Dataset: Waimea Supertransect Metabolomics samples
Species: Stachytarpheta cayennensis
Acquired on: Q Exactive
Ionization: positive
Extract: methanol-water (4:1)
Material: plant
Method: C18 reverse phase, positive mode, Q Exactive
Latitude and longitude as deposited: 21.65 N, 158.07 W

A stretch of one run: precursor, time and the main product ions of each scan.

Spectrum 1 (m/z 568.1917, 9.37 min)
90.977 = 10,
91.058 = 28,
149.045 = 16,
158.964 = 10,
167.055 = 17,
223.064 = 30,
225.042 = 21,
226.951 = 16,
227.956 = 10,
237.079 = 85,
239.096 = 6,
268.979 = 5,
281.051 = 21,
283.031 = 6,
285.009 = 41,
297.083 = 6,
299.062 = 100,
311.099 = 5,
344.978 = 8,
355.070 = 62,
359.030 = 11,
371.100 = 19,
373.080 = 5,
415.035 = 8

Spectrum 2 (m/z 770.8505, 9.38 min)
90.977 = 36,
158.964 = 48,
226.951 = 100,
294.940 = 4,
362.927 = 22,
430.914 = 9

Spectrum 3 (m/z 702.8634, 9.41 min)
90.977 = 40,
158.964 = 51,
226.951 = 100,
362.926 = 20

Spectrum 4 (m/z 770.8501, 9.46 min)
90.977 = 36,
158.964 = 45,
226.951 = 100,
362.926 = 21,
430.914 = 9

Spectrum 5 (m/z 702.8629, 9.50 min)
90.977 = 36,
158.964 = 47,
226.952 = 100,
362.927 = 17

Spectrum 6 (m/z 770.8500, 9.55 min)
90.977 = 36,
158.964 = 40,
226.951 = 100,
362.926 = 19,
430.914 = 9

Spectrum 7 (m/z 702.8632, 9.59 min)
90.977 = 39,
158.964 = 53,
226.952 = 100,
294.938 = 4,
362.926 = 19,
430.915 = 4

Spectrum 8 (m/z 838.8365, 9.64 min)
90.977 = 29,
158.964 = 45,
226.951 = 100,
362.926 = 21,
430.914 = 18

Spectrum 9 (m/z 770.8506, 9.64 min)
90.977 = 38,
158.964 = 46,
226.951 = 100,
362.926 = 18,
430.913 = 9

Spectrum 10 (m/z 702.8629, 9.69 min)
90.977 = 37,
158.964 = 53,
226.952 = 100,
362.926 = 18,
430.914 = 5

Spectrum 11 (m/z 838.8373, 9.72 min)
90.977 = 28,
158.964 = 43,
226.951 = 100,
294.938 = 4,
362.926 = 22,
430.913 = 16

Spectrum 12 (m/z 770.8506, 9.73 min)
90.977 = 38,
158.964 = 47,
226.951 = 100,
362.926 = 20,
430.913 = 9

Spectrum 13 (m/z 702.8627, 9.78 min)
90.977 = 38,
158.964 = 53,
226.951 = 100,
294.938 = 5,
362.926 = 18

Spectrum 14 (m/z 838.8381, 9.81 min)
90.977 = 30,
158.964 = 47,
226.951 = 100,
294.939 = 4,
362.926 = 23,
430.913 = 19

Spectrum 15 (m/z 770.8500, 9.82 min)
90.977 = 35,
158.964 = 46,
226.951 = 100,
362.926 = 20,
430.913 = 10

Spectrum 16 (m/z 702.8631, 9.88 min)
90.977 = 37,
158.964 = 48,
226.951 = 100,
294.940 = 4,
362.926 = 18,
430.913 = 4

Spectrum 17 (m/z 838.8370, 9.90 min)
90.977 = 31,
158.964 = 46,
226.951 = 100,
294.939 = 5,
362.926 = 25,
430.914 = 19

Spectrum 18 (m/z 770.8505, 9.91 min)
90.977 = 37,
158.964 = 43,
226.951 = 100,
362.927 = 21,
430.914 = 9

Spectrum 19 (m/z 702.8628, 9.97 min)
90.977 = 38,
158.964 = 49,
226.952 = 100,
294.939 = 5,
362.927 = 19,
430.915 = 4

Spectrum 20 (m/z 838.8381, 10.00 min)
90.977 = 32,
158.964 = 46,
226.951 = 100,
294.938 = 4,
362.926 = 24,
430.914 = 16

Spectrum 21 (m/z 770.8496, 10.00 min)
90.977 = 34,
158.964 = 46,
226.951 = 100,
294.938 = 5,
362.926 = 23,
430.914 = 9

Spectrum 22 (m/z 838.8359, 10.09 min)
90.977 = 29,
158.964 = 41,
226.951 = 100,
294.938 = 4,
362.926 = 21,
430.913 = 17

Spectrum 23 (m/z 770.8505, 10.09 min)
90.977 = 37,
158.964 = 53,
226.951 = 100,
362.926 = 20,
430.914 = 10

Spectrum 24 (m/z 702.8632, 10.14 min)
90.977 = 38,
158.964 = 50,
226.951 = 100,
294.938 = 5,
362.926 = 18,
430.914 = 5

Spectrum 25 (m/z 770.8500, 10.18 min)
90.977 = 40,
158.964 = 52,
226.951 = 100,
362.926 = 19,
430.913 = 10

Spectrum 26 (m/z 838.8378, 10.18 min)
90.977 = 32,
158.964 = 46,
226.951 = 100,
362.926 = 25,
430.914 = 20

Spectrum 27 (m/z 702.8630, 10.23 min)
90.977 = 41,
158.964 = 50,
226.951 = 100,
294.939 = 5,
362.926 = 17,
430.911 = 4

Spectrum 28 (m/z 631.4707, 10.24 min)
132.850 = 1,
136.007 = 1,
136.019 = 1,
159.206 = 1,
213.925 = 1,
289.177 = 13,
299.973 = 1,
327.230 = 11,
425.759 = 1,
468.416 = 1,
601.464 = 1,
631.470 = 100

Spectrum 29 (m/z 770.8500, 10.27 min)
90.977 = 36,
158.964 = 48,
226.951 = 100,
362.926 = 19,
430.915 = 9

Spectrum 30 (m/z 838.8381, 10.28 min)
90.977 = 30,
158.964 = 45,
226.951 = 100,
294.939 = 4,
362.926 = 23,
430.914 = 18
